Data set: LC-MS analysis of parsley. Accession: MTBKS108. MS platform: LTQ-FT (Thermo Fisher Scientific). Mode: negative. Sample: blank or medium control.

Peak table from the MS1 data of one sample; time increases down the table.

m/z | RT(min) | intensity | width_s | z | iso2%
830.550 | 105.25 | 1.3e3 | 10 | - | -
352.854 | 105.25 | 1.1e3 | 16 | - | -
630.625 | 105.25 | 1.0e3 | 19 | - | -
613.893 | 105.29 | 3.2e3 | 27 | - | -
736.666 | 105.29 | 3.2e3 | 24 | - | -
307.856 | 105.29 | 2.4e3 | 15 | - | -
849.996 | 105.29 | 2.1e3 | 17 | - | -
190.927 | 105.29 | 2.0e3 | 19 | - | -
442.005 | 105.29 | 1.8e3 | 16 | - | -
535.646 | 105.29 | 1.6e3 | 13 | - | -
502.275 | 105.29 | 1.5e3 | 16 | - | -
356.456 | 105.29 | 1.3e3 | 11 | - | -
394.643 | 105.29 | 8.5e2 | 14 | - | -
235.926 | 105.34 | 1.1e3 | 13 | - | -
750.994 | 105.38 | 8.6e2 | 14 | - | -
581.590 | 105.57 | 1.3e3 | 27 | - | -
526.204 | 105.57 | 1.2e3 | 38 | - | -
1381.213 | 105.78 | 8.7e2 | 18 | - | -
480.442 | 105.91 | 8.7e2 | 30 | - | -
581.573 | 105.94 | 1.3e3 | 20 | - | -
552.500 | 105.94 | 8.2e2 | 33 | - | -
526.184 | 105.98 | 1.2e3 | 20 | - | -
581.563 | 106.02 | 1.3e3 | 12 | - | -
526.176 | 106.02 | 1.3e3 | 23 | - | -
649.980 | 106.02 | 1.3e3 | 13 | - | -
613.871 | 106.02 | 9.8e2 | 13 | - | -
480.424 | 106.02 | 9.7e2 | 12 | - | -
690.603 | 106.02 | 8.8e2 | 13 | - | -
736.641 | 106.02 | 8.4e2 | 18 | - | -
736.675 | 106.20 | 9.4e2 | 20 | - | -
581.590 | 106.24 | 1.3e3 | 15 | - | -
526.201 | 106.24 | 1.2e3 | 15 | - | -
650.007 | 106.24 | 1.2e3 | 17 | - | -
480.445 | 106.24 | 8.9e2 | 18 | - | -
613.899 | 106.24 | 8.8e2 | 22 | - | -
1381.231 | 106.24 | 8.6e2 | 12 | - | -
736.664 | 106.32 | 9.6e2 | 38 | - | -
526.183 | 106.36 | 1.2e3 | 18 | - | -
613.881 | 106.36 | 9.6e2 | 52 | - | -
736.652 | 106.36 | 9.3e2 | 37 | - | -
690.613 | 106.36 | 8.9e2 | 37 | - | -
480.426 | 106.40 | 8.3e2 | 23 | - | -
581.556 | 106.87 | 1.4e3 | 34 | - | -
526.172 | 106.87 | 1.4e3 | 31 | - | -
